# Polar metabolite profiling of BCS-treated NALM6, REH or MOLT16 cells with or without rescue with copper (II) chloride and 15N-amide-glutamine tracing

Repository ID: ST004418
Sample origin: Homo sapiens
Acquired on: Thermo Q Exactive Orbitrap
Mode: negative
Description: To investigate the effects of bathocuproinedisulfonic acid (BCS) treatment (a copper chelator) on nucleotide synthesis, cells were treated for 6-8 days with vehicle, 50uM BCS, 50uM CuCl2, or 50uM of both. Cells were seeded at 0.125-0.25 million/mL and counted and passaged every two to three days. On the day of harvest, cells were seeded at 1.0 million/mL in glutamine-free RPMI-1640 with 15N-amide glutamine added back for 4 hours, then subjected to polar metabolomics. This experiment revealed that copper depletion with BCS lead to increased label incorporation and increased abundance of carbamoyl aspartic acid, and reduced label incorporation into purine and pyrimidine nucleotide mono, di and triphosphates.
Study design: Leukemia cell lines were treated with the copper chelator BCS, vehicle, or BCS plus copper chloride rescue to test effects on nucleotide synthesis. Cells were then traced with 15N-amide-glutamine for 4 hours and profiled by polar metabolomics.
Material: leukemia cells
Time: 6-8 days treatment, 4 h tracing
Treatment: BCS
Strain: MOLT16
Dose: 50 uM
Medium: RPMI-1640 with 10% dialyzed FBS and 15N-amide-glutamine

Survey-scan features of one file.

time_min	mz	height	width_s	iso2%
7.46	398.957	2.4e5	4	-
7.46	244.974	2.3e5	6	-
7.46	395.008	1.8e5	7	-
7.47	586.994	2.3e6	4	10
7.47	397.964	1.8e6	6	-
7.47	790.939	1.4e6	6	-
7.47	242.983	4.5e5	3	-
7.47	367.006	4.1e5	6	-
7.47	395.175	3.3e5	4	-
7.47	106.997	3.1e5	20	-
7.47	154.964	2.8e5	7	-
7.47	191.012	2.8e5	15	-
7.47	273.063	2.5e5	16	-
7.47	183.001	2.4e5	18	-
7.47	394.763	2.2e5	4	-
7.47	212.058	2.0e5	31	-
7.47	594.981	1.9e5	9	-
7.49	333.020	1.9e6	16	-
7.49	276.988	1.4e6	6	-
7.49	322.004	7.2e5	15	-
7.49	278.014	5.5e5	13	-
7.49	242.029	1.2e6	12	8
7.49	289.030	9.4e5	16	-
7.49	152.037	4.6e5	41	-
7.49	157.125	4.4e5	100	-
7.49	144.032	4.0e5	23	-
7.49	319.988	2.6e5	13	-
7.49	245.040	2.1e5	15	-
7.49	129.094	1.6e5	26	-
7.52	181.071	2.9e5	13	-
7.52	189.092	2.3e5	10	-
7.52	256.237	1.7e5	25	-
7.54	243.052	7.8e5	33	-
7.54	165.021	3.3e5	53	-
7.54	199.172	1.8e5	44	-
7.56	461.076	2.2e6	12	5
7.56	99.009	1.6e6	10	-
7.56	304.037	1.6e6	9	-
7.56	397.042	1.2e6	11	-
7.56	265.057	1.1e6	17	-
7.56	453.090	7.1e5	9	-
7.56	293.052	6.9e5	13	-
7.56	275.042	5.7e5	15	-
7.56	460.079	5.5e5	10	-
7.56	113.026	4.6e5	53	-
7.56	365.036	4.1e5	9	-
7.56	248.078	4.0e5	44	-
7.56	487.096	3.4e5	7	-
7.56	125.026	2.9e5	54	-
7.56	426.080	2.8e5	10	-
7.56	298.003	2.5e5	17	-
7.56	105.023	2.5e5	7	-
7.56	389.074	2.5e5	13	-
7.56	297.047	2.5e5	9	-
7.56	355.053	2.3e5	7	-
7.56	219.052	2.3e5	19	-
7.56	105.017	2.3e5	9	-
7.56	143.037	2.1e5	16	-
7.56	137.026	2.0e5	38	-
7.56	158.047	1.8e5	18	-
7.56	105.048	1.7e5	10	-
7.56	73.030	1.7e5	18	-
7.56	96.978	1.7e5	9	-
7.59	106.024	1.1e6	13	-
7.59	153.021	5.3e5	42	-
7.59	105.024	2.6e5	10	-
7.61	375.075	2.1e6	7	-
7.61	374.078	5.1e5	7	-
7.61	215.021	3.4e5	16	-
7.61	107.025	3.3e5	10	-
7.61	277.038	3.3e5	8	-
7.61	253.003	2.0e5	3	-
7.61	225.042	1.9e5	31	-
7.61	104.992	1.7e5	12	-
7.64	168.014	5.3e5	48	-
7.64	301.069	3.8e5	16	-
7.64	131.019	1.8e5	6	-
7.66	395.170	1.8e5	11	-
7.66	228.014	1.6e6	3	-
7.66	167.006	1.5e6	35	-
7.66	790.939	1.2e6	6	-
7.66	287.059	1.1e6	3	-
7.66	110.993	1.0e6	6	-
7.66	273.977	9.7e5	3	-
7.66	230.011	8.6e5	3	-
7.66	275.980	8.2e5	3	-
7.66	123.017	6.3e5	22	-
7.66	303.975	6.0e5	3	-
7.66	272.003	4.7e5	3	-
7.66	122.038	4.1e5	4	-
7.66	136.053	4.1e5	4	-
7.66	277.944	4.0e5	3	-
7.66	261.982	3.9e5	3	-
7.66	245.972	3.8e5	3	-
7.66	269.040	3.6e5	3	-
7.66	166.056	3.5e5	28	-
7.66	416.948	3.5e5	3	-
7.66	408.060	3.5e5	3	-
7.66	241.021	3.5e5	4	-
7.66	232.974	3.2e5	3	-
